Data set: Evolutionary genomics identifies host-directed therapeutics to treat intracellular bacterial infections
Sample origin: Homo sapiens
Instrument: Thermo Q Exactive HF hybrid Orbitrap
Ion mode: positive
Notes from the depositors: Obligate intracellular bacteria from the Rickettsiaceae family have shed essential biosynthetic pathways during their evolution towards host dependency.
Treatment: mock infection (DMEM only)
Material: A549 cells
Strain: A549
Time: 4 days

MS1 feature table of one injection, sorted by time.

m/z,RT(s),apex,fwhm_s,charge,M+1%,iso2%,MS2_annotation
261.131,26,2.7e7,2,1,11,2,
226.951,26,2.1e7,2,-,-,-,
233.079,26,1.7e7,2,1,9,7,
599.390,28,3.6e7,3,1,34,7,
300.199,28,1.4e7,3,2,34,-,
273.167,29,3.0e7,3,1,13,1,
384.772,30,2.5e7,3,2,50,-,
251.185,30,2.3e7,3,1,14,2,
309.227,31,4.2e7,2,1,18,2,C15H33O6+
441.788,32,1.9e7,2,2,50,-,
471.307,32,1.4e7,3,1,31,4,
341.280,46,9.3e7,3,1,21,2,C19H37N2O3+
428.385,47,1.1e7,3,1,26,3,
494.324,63,1.8e7,6,1,28,4,
522.319,72,1.7e7,6,1,30,5,C25H49NO8P+
399.251,75,1.1e7,3,1,19,3,C18H39O7P [M+H]+
572.335,76,1.1e7,3,1,32,7,C29H51NO8P+
284.295,79,1.1e7,3,1,20,-,
530.288,79,3.2e7,3,1,28,6,C26H45NO8P+
300.290,81,5.4e7,3,1,20,2,
282.279,81,4.5e7,3,1,20,2,
496.340,82,3.5e7,3,1,27,5,LPC 16:0; C24H50NO7P [M+H]+
496.340,90,1.7e8,3,1,26,5,
574.402,90,3.5e7,4,1,40,-,
588.418,90,3.1e7,4,1,40,9,
518.340,90,2.3e7,4,1,35,8,
531.335,90,1.5e7,4,-,-,-,
509.279,90,1.1e7,4,1,32,7,
532.355,90,9.7e7,4,1,35,7,
504.324,90,7.4e7,3,1,33,6,
487.297,90,1.4e7,4,1,35,6,
560.386,91,1.1e7,4,1,37,8,
522.356,91,1.0e8,3,1,31,6,LPC 18:1; C26H52NO7P [M+H]+
302.305,92,1.2e7,3,1,22,-,
524.335,95,1.7e7,3,1,27,6,
425.214,96,1.4e7,3,1,24,4,
529.399,99,7.3e7,3,1,29,5,
522.356,99,2.9e7,5,1,30,-,LPC 18:1; C26H52NO7P [M+H]+
400.342,99,1.1e7,3,1,27,4,C23H46NO4+
480.345,103,2.3e7,3,1,26,4,
550.350,105,3.9e7,3,1,29,6,C27H53NO8P+
482.361,106,7.2e7,3,1,27,4,LPC O-16:0; C24H52NO6P [M+H]+
438.298,107,2.6e7,3,1,23,4,
286.310,109,2.1e7,3,1,20,2,
508.376,116,1.2e7,4,1,29,5,
530.348,120,1.4e7,3,1,36,7,C31H48NO6+
502.316,120,1.2e7,3,1,34,7,
529.357,131,1.6e7,4,1,35,5,
524.371,138,6.2e7,4,1,30,5,LPC 18:0; C26H54NO7P [M+H]+
482.324,142,2.0e7,4,1,26,5,
508.376,156,1.2e7,4,1,30,5,
408.293,157,3.2e7,3,1,27,4,C24H42NO2S+
510.392,161,1.2e7,3,1,30,5,
466.329,162,1.2e7,4,1,26,4,
431.384,178,2.1e7,3,1,27,4,
408.308,178,2.0e7,3,1,24,3,
228.196,178,1.5e7,3,1,15,1,C13H26NO2+
473.431,178,1.4e7,3,1,29,5,
487.447,178,1.2e7,3,1,33,6,
408.308,185,1.5e7,2,1,23,3,
228.196,185,1.4e7,2,1,14,1,C13H26NO2+
431.384,186,1.9e7,2,1,26,4,
473.431,186,1.4e7,2,1,27,6,
487.447,186,1.2e7,2,1,30,5,
370.368,203,1.2e7,3,1,26,3,C23H48NO2+
494.361,203,1.2e7,3,1,27,4,
413.266,211,9.4e7,3,1,27,4,
391.284,211,1.4e8,2,1,26,4,
478.389,211,5.0e7,3,1,34,6,
492.405,211,4.9e7,3,1,32,6,C30H54NO4+
436.342,211,2.3e7,3,1,31,4,
803.543,211,2.2e7,2,1,52,13,
464.373,211,1.1e7,3,1,29,5,
884.544,224,2.7e7,3,1,57,18,
673.528,228,1.7e7,3,1,43,9,SM 32:2;O2; C37H73N2O6P [M+H]+
398.399,233,1.3e7,3,1,27,4,C25H52NO2+
676.491,239,1.6e7,7,1,43,10,PC 28:1; C36H70NO8P [M+H]+
776.580,243,2.7e7,3,1,49,13,
676.491,244,1.3e7,4,1,42,10,PC 28:1; C36H70NO8P [M+H]+
702.506,248,5.6e7,14,1,43,10,PC 30:2; C38H72NO8P [M+H]+
608.465,251,1.5e7,4,1,38,8,LPC 24:0; C32H66NO7P [M+H]+
634.480,251,3.3e7,4,1,37,9,C34H68NO7P [M+H]+
838.559,251,5.8e7,4,1,53,16,
728.522,252,9.9e7,12,1,45,12,PC 32:3; C40H74NO8P [M+H]+
1153.720,252,1.1e7,4,1,66,26,
750.564,254,1.6e7,3,1,47,11,
675.543,255,6.0e8,4,1,42,10,SM 32:1;O2; C37H75N2O6P [M+H]+
697.525,255,1.8e7,4,1,41,9,
804.610,259,2.8e7,4,1,53,14,
776.579,259,1.8e7,4,1,53,-,
778.538,259,2.5e7,8,1,47,-,PC 36:6; C44H76NO8P [M+H]+
700.489,259,1.3e7,4,1,31,-,C36H72NNaO8P+
678.506,260,7.1e8,4,1,41,10,
1356.005,260,2.9e7,3,1,81,42,
701.559,261,6.2e8,4,1,44,11,SM 34:2;O2; C39H77N2O6P [M+H]+
1379.059,261,2.2e7,3,1,90,39,
750.564,261,1.1e7,4,1,41,10,
723.541,262,1.2e7,4,1,43,-,C39H77N2O6P [M+Na]+
804.553,264,4.3e7,8,1,48,15,PC 38:7; C46H78NO8P [M+H]+
716.521,264,1.8e7,10,1,42,-,C39H75NO8P+
790.559,264,1.5e7,6,1,48,-,
726.504,264,1.5e7,5,1,42,-,C38H74NNaO8P+
1408.036,265,8.5e7,4,1,86,41,
704.450,265,1.1e7,9,-,-,-,
876.559,266,3.3e7,4,1,47,16,
852.559,267,3.0e7,8,1,42,-,PI 34:2; C43H79O13P [M+NH4]+
677.559,267,4.0e7,3,1,41,10,SM 32:0;O2; C37H77N2O6P [M+H]+
742.537,268,1.1e7,7,1,51,-,C41H77NO8P+
754.538,268,1.4e8,4,1,50,13,
301.788,269,1.2e7,2,-,-,-,
625.519,270,1.3e7,5,1,41,-,
704.522,270,1.5e9,9,1,42,10,
1434.052,270,9.7e7,4,1,89,39,
902.575,270,6.4e7,5,1,54,17,PI 38:5; C47H81O13P [M+NH4]+
840.574,270,1.1e7,5,1,44,16,
692.522,272,1.6e7,4,1,36,-,PC 29:0; C37H74NO8P [M+H]+
734.496,272,5.3e7,5,1,41,11,PS 32:1; C38H72NO10P [M+H]+
301.792,273,1.1e7,5,-,-,-,
689.559,273,2.5e8,4,1,41,11,
780.553,273,1.3e8,12,1,49,-,PC 36:5; C44H78NO8P [M+H]+
830.568,273,1.1e7,5,1,55,18,
1510.084,273,1.5e7,10,1,87,-,
1419.088,273,1.1e7,3,1,82,38,
1460.067,274,1.6e8,4,1,86,-,
730.538,275,2.2e9,9,1,45,12,
760.512,276,4.6e7,10,1,43,-,PS 34:2; C40H74NO10P [M+H]+
692.522,277,6.3e7,4,1,45,11,
1486.083,280,5.1e7,7,1,88,47,
664.527,280,3.2e7,4,1,35,9,PC O-28:0; C36H74NO7P [M+H]+
704.576,280,1.4e7,4,1,26,-,
786.527,280,1.3e7,13,1,49,-,PS 36:3; C42H76NO10P [M+H]+
738.506,282,4.8e7,4,1,46,14,
1448.068,282,1.3e7,4,1,74,46,
1512.098,283,2.1e7,13,1,95,43,
808.574,283,2.0e7,6,1,29,-,
756.553,284,8.0e8,12,1,47,12,
688.491,284,3.8e7,5,1,43,-,
688.527,285,2.3e7,5,1,44,-,
768.553,285,2.0e7,4,1,51,14,
339.289,285,1.6e7,6,1,30,-,C21H39O3+
775.548,285,1.1e7,6,1,51,16,
905.594,286,1.2e7,6,-,-,-,
690.543,286,8.3e7,9,1,41,9,PC O-30:1; C38H76NO7P [M+H]+
792.574,286,3.6e7,6,1,49,-,
744.553,287,1.4e8,4,1,46,12,C41H79NO8P+
740.558,287,1.2e7,5,1,50,21,PC O-34:4; C42H78NO7P [M+H]+
636.496,288,2.1e7,4,1,48,9,
718.538,288,2.6e8,4,1,44,12,
714.506,288,2.0e7,4,1,45,8,
1474.084,288,1.4e7,4,1,85,44,
878.575,290,4.5e7,6,1,56,16,PI 36:3; C45H81O13P [M+NH4]+
1433.104,290,1.6e7,3,1,79,44,
601.519,290,1.3e7,5,1,52,-,
1485.135,290,1.2e7,6,-,-,-,
703.575,291,3.2e9,5,1,44,11,
1406.141,291,1.3e8,4,1,95,42,
1459.120,293,3.0e7,6,1,90,45,
1509.135,293,1.1e7,3,1,99,53,
1409.103,294,3.9e7,2,1,84,48,
688.527,294,1.1e7,4,1,43,-,PC O-30:2; C38H74NO7P [M+H]+
806.569,294,1.8e8,4,1,48,-,PC 38:6; C46H80NO8P [M+H]+
764.559,294,2.4e7,4,1,57,-,C44H78NO7P [M+H]+
764.522,294,1.9e7,5,1,49,13,C43H75NO8P+
1512.098,295,2.2e7,3,1,97,-,
1462.082,295,4.1e7,4,1,89,-,
836.543,295,1.8e7,3,-,-,-,PS 40:6; C46H78NO10P [M+H]+
854.575,295,1.8e7,3,1,47,-,
837.547,295,1.7e7,4,1,30,-,
1412.067,296,2.6e8,3,1,87,39,
1422.089,296,1.5e7,3,1,85,46,
1488.099,297,4.7e7,3,1,90,40,
1538.115,297,1.9e7,3,1,91,44,
1450.085,297,1.5e7,3,1,65,36,
706.538,297,2.6e9,5,1,43,11,
782.569,297,4.8e8,3,1,50,13,
832.584,297,2.0e8,3,1,54,14,PC 40:7; C48H82NO8P [M+H]+
716.558,297,1.4e8,5,1,48,12,
1438.083,297,8.7e7,3,1,91,38,
770.569,297,5.4e7,4,1,56,11,C43H81NO8P+
738.646,297,5.0e7,4,1,40,8,
790.573,297,3.3e7,3,1,45,-,PC O-38:7; C46H80NO7P [M+H]+
714.543,297,2.7e7,5,1,41,-,
746.560,297,1.8e7,3,-,-,-,
702.543,297,1.1e7,3,1,36,-,
690.543,298,9.6e7,3,1,40,12,PC O-30:1; C38H76NO7P [M+H]+
729.590,298,8.0e7,2,1,47,12,SM 36:2;O2; C41H81N2O6P [M+H]+
808.581,298,5.3e7,6,1,47,13,
742.574,298,5.0e7,4,1,45,-,PC O-34:3; C42H80NO7P [M+H]+
678.543,298,3.7e7,3,1,41,11,PC O-29:0; C37H76NO7P [M+H]+
792.587,298,2.4e7,3,-,-,-,
740.558,298,1.6e7,3,1,59,-,PC O-34:4; C42H78NO7P [M+H]+
732.554,299,4.0e9,6,1,46,12,
904.591,299,8.9e7,6,1,52,20,
766.574,299,7.7e7,3,1,48,14,PC O-36:5; C44H80NO7P [M+H]+
627.535,299,1.6e7,5,-,-,-,
887.563,299,1.4e7,6,-,-,-,
1464.099,300,5.6e8,3,1,89,43,
736.566,300,1.2e7,5,-,-,-,
1498.123,300,1.2e7,3,1,89,42,
732.477,302,2.3e7,6,1,49,-,
